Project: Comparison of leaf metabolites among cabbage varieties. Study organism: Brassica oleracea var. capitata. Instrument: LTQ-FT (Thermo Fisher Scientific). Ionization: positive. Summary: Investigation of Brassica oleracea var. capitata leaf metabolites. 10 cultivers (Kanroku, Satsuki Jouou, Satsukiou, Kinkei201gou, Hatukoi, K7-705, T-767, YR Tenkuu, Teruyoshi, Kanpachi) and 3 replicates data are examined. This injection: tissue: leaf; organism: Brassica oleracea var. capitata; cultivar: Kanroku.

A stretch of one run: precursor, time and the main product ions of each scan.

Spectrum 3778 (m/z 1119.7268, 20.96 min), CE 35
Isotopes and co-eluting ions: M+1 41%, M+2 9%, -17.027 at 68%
456.9362 458
459.3601 602
602.3947 302
644.0092 999
765.4366 393
815.0123 275
1099.5115 198

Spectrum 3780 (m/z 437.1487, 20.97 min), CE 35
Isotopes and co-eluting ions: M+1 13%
308.1061 999

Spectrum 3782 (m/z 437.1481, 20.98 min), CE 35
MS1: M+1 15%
308.1031 999

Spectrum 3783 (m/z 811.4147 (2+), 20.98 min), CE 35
665.8529 72
666.5547 65
680.0900 437
681.0123 86
722.6567 120
736.6035 999
737.4627 192
787.8144 94
788.5465 148
793.0793 69
801.8543 60
1065.4188 72
1164.5232 155
1165.5714 92

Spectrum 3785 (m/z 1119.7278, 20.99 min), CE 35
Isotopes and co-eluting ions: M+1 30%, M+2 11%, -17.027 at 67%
746.9871 449
811.0393 371
838.5308 59
876.4663 370
889.0082 405
937.4867 185
963.0168 999
1060.3015 185
1072.0588 372
1075.8311 675
1083.3452 465
1087.1272 556

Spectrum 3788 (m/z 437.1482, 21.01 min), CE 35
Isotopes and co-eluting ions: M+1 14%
308.1273 999

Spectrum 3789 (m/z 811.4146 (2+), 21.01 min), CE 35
666.1967 124
680.1098 492
680.9198 134
723.0466 110
736.3322 474
737.0219 999
788.2571 210
793.2014 71
794.0721 69
1065.4861 69
1066.4323 68
1164.5120 138
1165.5511 177
1222.5315 68

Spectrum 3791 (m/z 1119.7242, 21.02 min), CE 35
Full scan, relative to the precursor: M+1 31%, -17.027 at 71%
563.4396 570
698.2525 351
882.3898 999
957.0865 657
990.1870 670
1083.7976 248
1089.5864 420

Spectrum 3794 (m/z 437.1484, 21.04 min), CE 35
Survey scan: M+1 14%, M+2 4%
308.0685 999

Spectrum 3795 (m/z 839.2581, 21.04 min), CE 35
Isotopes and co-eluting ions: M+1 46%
291.2084 84
309.1496 246
350.9805 155
369.1134 999
471.0233 879
625.2756 32
677.1690 59
694.4481 42

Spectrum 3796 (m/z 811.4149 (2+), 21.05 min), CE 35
665.8129 58
666.6684 55
680.1002 446
681.0243 104
722.6439 122
736.5978 999
737.4629 189
788.1092 191
793.2045 72
801.8289 55
1065.4719 74
1164.5061 140
1165.5238 127
1221.5381 50

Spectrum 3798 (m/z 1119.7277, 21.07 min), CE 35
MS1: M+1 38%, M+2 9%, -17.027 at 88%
733.2787 78
883.4897 174
914.1947 999
955.0856 67
958.3231 120
982.3037 122
1020.1160 152
1051.1721 107
1053.4602 108
1082.7407 216
1087.2091 275

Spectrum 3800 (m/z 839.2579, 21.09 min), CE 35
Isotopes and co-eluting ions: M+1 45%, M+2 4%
291.1104 103
309.0400 257
351.1887 102
369.0537 999
471.0575 838

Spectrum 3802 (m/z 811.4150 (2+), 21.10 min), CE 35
665.7324 89
666.5248 136
680.0981 632
680.9985 128
722.3626 100
723.1099 171
736.3098 723
737.0361 999
788.1310 257
793.2699 85
1065.4973 108
1164.5271 212
1165.5142 158
1221.5524 98

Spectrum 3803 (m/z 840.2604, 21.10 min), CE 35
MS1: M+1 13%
309.0955 192
351.1104 108
369.0511 999
370.2160 139
471.0463 736
472.0726 265
625.3355 44
676.7919 44
677.9398 32

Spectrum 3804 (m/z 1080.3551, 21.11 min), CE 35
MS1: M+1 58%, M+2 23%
492.8503 257
836.5347 415
915.9326 731
1016.4585 999
1051.5255 855
1061.8942 492
1078.3699 269

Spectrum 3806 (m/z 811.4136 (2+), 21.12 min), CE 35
666.1228 109
680.1144 436
681.0364 109
722.6710 111
736.6632 999
737.5445 168
788.2175 151
788.9726 51
793.2079 67
801.8422 55
1065.4829 70
1164.5237 141
1165.5334 109
1222.4954 56

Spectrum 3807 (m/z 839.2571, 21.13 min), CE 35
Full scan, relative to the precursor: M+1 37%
291.1433 129
309.1286 279
351.1069 172
368.4211 79
369.0637 999
471.1518 731
555.6802 39
657.2662 35
708.4099 74
718.4335 33
719.8275 41
778.8206 36
802.8191 38
817.4175 34

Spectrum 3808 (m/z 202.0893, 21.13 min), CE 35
113.0643 632
122.1292 32
132.0463 767
156.1772 212
159.0423 114
185.1211 999

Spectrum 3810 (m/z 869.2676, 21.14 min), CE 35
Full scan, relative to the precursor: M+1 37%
339.1166 931
351.2522 174
369.1313 999
447.9981 79
500.9267 619
531.2275 60
560.8222 48
641.1645 60
671.0535 55
705.7694 62
706.9586 90
780.7209 46
844.4002 49
850.1111 44

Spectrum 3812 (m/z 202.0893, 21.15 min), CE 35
79.1114 39
85.1092 65
98.0569 233
113.0376 558
132.1442 598
156.0946 172
159.0218 92
185.0079 999

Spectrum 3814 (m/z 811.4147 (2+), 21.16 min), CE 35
666.1708 144
679.8276 164
680.5350 493
723.1008 119
736.6712 999
737.5887 313
788.1986 190
788.9576 76
793.7586 77
801.9034 62
1065.5642 70
1164.5593 150
1165.5459 150
1222.5552 81

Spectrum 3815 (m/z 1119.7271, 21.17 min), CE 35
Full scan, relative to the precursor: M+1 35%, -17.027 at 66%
626.1311 293
656.5273 175
659.7847 125
667.5063 637
682.3543 776
721.4537 189
1084.0211 754
1099.0188 999

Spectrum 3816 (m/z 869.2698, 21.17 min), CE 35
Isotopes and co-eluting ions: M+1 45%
267.1991 45
289.3239 46
321.0503 78
339.2918 412
351.1179 241
369.0323 999
495.0167 47
500.9610 589
695.3300 80
707.0883 237
731.0980 55
775.0616 63
794.0361 144
850.3819 86

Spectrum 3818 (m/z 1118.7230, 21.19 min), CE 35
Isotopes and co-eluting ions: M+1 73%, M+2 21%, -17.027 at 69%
575.5065 642
647.2495 545
689.5345 856
737.8022 560
849.3671 999
894.3512 614
908.2024 472
971.6434 913
1100.4802 467

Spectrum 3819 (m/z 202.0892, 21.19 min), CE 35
79.0997 46
81.0938 37
85.0484 57
113.0837 583
132.0597 679
156.1993 166
159.0785 88
184.9885 999

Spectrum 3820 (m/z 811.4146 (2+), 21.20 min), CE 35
666.2053 118
680.1763 508
681.0278 151
723.0909 127
736.7314 999
737.5191 304
788.2411 139
788.9183 102
794.0375 128
1066.5747 68
1164.5435 105
1165.5266 155
1166.5784 65
1222.5156 67

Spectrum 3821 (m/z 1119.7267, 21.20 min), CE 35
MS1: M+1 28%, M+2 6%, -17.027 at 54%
593.0360 679
658.5433 466
764.4979 298
805.0336 337
835.6272 429
895.2533 142
957.5867 999
1032.8479 285
1037.0945 663
1075.2716 181
1101.4706 725

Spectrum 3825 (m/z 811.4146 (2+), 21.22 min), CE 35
665.7916 64
666.4940 81
679.7745 115
680.4042 438
722.7579 141
736.2992 272
737.0397 999
788.2697 189
789.0435 58
793.8627 100
1066.4800 55
1164.5275 102
1165.5573 160
1222.5383 66

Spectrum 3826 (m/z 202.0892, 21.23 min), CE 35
85.0116 51
113.0877 657
132.0900 607
156.1186 185
159.0196 117
184.9219 999

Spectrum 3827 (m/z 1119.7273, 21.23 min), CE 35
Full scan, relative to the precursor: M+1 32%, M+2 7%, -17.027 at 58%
592.0361 667
647.2051 379
778.4387 400
866.7057 398
891.3387 319
891.9934 187
902.9711 490
962.7058 138
972.4146 198
1008.8639 138
1047.5593 269
1075.1467 999
1083.2217 287
1100.5110 661

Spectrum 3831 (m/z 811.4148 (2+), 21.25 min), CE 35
666.1007 157
679.8406 262
680.4845 335
722.9600 86
736.6004 999
737.3849 179
788.1680 192
793.2019 77
794.0401 79
1065.4364 69
1164.5243 156
1165.5522 120
1221.5786 58
1222.5706 57

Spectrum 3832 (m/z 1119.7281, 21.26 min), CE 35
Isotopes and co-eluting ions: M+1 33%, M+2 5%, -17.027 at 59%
394.1896 226
656.4399 140
671.7381 148
676.1835 221
769.3556 312
895.0848 120
920.6110 85
990.6094 105
996.4805 370
1004.6106 181
1049.6396 145
1093.0332 999
1098.6196 156
1101.3777 226

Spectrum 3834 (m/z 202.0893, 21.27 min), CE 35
85.1208 69
98.1099 227
113.0760 610
132.0078 621
156.1567 170
159.1519 99
184.9034 999

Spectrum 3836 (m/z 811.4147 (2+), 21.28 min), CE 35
666.1534 124
680.1230 582
680.9407 120
722.6473 149
736.3417 469
736.9476 999
788.4102 204
793.4893 125
802.1840 74
1065.5028 66
1066.4988 60
1164.4962 126
1165.4993 178
1222.5402 65

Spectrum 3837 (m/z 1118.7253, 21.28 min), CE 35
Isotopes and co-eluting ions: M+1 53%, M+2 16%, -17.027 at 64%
501.1529 162
598.7461 107
668.0806 80
720.0850 461
761.3433 839
762.0507 151
989.6133 479
992.2423 536
1074.1771 446
1077.6455 999
1087.1255 488

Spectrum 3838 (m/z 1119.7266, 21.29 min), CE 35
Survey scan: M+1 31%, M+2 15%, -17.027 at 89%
584.2353 92
588.2217 113
658.6067 151
761.3177 171
795.0585 254
837.3015 519
873.4980 114
877.3047 90
957.8020 300
1010.0663 999
1042.5220 260
1100.8721 450

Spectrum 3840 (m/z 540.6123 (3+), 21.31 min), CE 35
159.1987 331
207.3957 246
340.6537 645
404.6619 999
437.8248 435
444.4992 256
459.8068 811
498.0780 642
510.5920 396
522.3862 412
686.3726 271
736.3052 450
754.2036 246
811.3500 299

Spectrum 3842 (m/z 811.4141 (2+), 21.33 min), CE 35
666.2184 122
680.1078 444
680.9805 123
723.0043 152
736.3126 210
737.0626 999
788.2542 132
788.9269 56
793.7067 69
1065.5879 50
1066.5426 52
1164.5377 102
1165.5662 181
1222.4832 74

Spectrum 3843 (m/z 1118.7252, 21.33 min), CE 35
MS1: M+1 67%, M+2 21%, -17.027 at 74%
610.6127 415
616.8563 334
759.1897 678
762.5807 856
791.5514 650
793.2195 929
908.4346 999
986.9355 795
1034.0000 298
1048.5520 912

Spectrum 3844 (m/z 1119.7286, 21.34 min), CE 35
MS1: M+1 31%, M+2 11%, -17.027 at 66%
685.4094 280
760.3097 236
763.3120 296
825.1797 208
872.0898 593
909.3085 55
910.6631 78
939.4374 122
957.1401 217
994.5941 999
1079.6204 407

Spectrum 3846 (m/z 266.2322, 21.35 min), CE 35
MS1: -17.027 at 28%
138.0780 62
166.0208 76
167.0518 102
174.0333 83
178.1231 103
202.0767 573
203.2323 37
220.0641 34
237.9490 999
239.1806 55
248.1098 38
249.0333 388
250.0018 168
251.0141 362

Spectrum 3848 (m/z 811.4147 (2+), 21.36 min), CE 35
665.8133 87
666.5256 72
680.0589 583
681.0106 102
722.6733 98
736.5904 999
737.4474 201
788.1711 190
793.2026 75
793.9794 60
1065.4795 69
1164.5498 140
1165.6296 128
1221.6107 61

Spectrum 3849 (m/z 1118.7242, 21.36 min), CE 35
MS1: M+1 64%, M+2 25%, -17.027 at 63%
500.5043 422
501.5002 999
599.3079 908
759.9172 391
760.9226 804
762.4264 612
780.4157 955
1031.1233 204
1086.9114 912
1099.9736 296

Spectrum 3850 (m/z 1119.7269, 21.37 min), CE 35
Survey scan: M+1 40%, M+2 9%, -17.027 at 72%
987.9841 999
1051.2043 687
1090.2163 544

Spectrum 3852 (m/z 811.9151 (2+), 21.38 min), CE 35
666.2275 114
667.0070 72
680.4450 688
722.8094 133
723.6327 75
736.8145 999
737.5009 516
788.5421 249
793.5773 78
802.1794 88
1066.4573 78
1164.5774 86
1165.5383 199
1166.5375 77

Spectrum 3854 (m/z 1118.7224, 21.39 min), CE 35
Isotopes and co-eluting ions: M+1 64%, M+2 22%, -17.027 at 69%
530.3219 490
650.4994 337
731.1884 642
887.4380 615
925.2451 331
956.6449 999
1044.6914 294
1087.1570 790
1100.8503 387

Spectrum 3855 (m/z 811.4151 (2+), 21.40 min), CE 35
666.4403 102
680.1041 481
680.9664 142
723.0379 137
736.6902 999
737.4509 227
788.1879 131
788.8782 66
793.7331 84
1066.4873 64
1164.4980 108
1165.5540 157
1221.5872 54
1222.5503 62

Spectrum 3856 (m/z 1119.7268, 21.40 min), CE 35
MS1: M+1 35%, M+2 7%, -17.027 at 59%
562.3561 100
687.2125 343
715.3210 672
723.9355 580
729.4764 308
806.2202 110
895.0508 196
1009.1046 232
1021.2146 268
1029.8243 121
1039.0820 119
1074.5508 999
1083.1844 421

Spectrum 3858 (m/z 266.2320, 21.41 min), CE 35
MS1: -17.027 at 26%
138.1583 31
166.0200 86
167.1043 68
174.1483 122
178.0334 90
202.0964 472
225.1525 45
237.9825 999
248.1858 96
249.0192 270
250.2469 103
251.0535 397

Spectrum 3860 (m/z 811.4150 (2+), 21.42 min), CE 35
666.2257 179
680.0620 518
680.9673 75
722.6218 151
736.5693 999
737.3774 253
788.1033 206
788.9942 53
793.5711 94
801.8475 63
1065.4923 65
1164.5504 190
1165.5702 130
1221.5730 67

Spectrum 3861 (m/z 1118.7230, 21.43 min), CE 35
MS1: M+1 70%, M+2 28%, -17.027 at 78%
597.0265 379
706.1608 836
762.0669 215
894.2682 426
942.5220 698
1018.3945 202
1050.3020 999

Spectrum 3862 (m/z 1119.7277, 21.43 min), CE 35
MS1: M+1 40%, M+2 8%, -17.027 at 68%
486.3932 268
536.2031 94
762.2979 135
895.3197 133
957.2014 72
982.6307 361
993.5363 62
997.9768 294
1019.2283 231
1055.6971 110
1061.2661 748
1062.4973 62
1091.2549 999

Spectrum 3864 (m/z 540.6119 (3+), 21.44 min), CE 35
193.2086 121
219.1575 999
442.1359 151
467.0939 170
468.8956 353
482.2133 151
485.5645 168
490.9417 194
496.0720 130
509.1689 202
513.1765 258
523.1611 412
736.5683 300
801.1631 116

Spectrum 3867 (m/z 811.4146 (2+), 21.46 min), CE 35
666.2039 108
679.9506 298
680.7184 419
722.7307 139
736.6943 999
737.4596 253
788.4411 291
793.2244 69
793.8961 55
801.9349 56
1066.4917 62
1164.5098 126
1165.5806 174
1222.5828 87

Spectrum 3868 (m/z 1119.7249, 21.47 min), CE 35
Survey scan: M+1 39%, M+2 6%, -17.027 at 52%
560.1218 339
734.0676 212
749.9842 278
802.5804 493
874.7184 129
882.2839 229
955.0712 330
957.2424 743
1054.0828 290
1061.5493 129
1085.2518 483
1100.8313 999
1101.4795 264

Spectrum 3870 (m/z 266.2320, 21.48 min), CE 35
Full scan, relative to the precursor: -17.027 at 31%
166.1521 121
167.1162 56
174.0412 39
202.0873 523
223.1659 34
237.9403 999
248.2025 72
249.0709 55
250.0085 47
250.9767 306

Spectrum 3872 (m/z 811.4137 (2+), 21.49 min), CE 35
666.0701 130
680.1516 490
681.0020 103
723.1481 88
727.7685 49
736.6634 999
737.4902 206
788.2245 188
793.6644 67
1065.4702 49
1066.5242 49
1164.4966 142
1165.4916 141
1222.5696 58

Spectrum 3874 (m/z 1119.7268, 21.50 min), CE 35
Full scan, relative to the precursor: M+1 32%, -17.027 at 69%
573.9819 393
819.7535 808
957.4128 546
971.6368 221
980.9368 999

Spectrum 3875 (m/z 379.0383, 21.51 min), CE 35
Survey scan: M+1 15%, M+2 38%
309.9866 299
310.9554 999
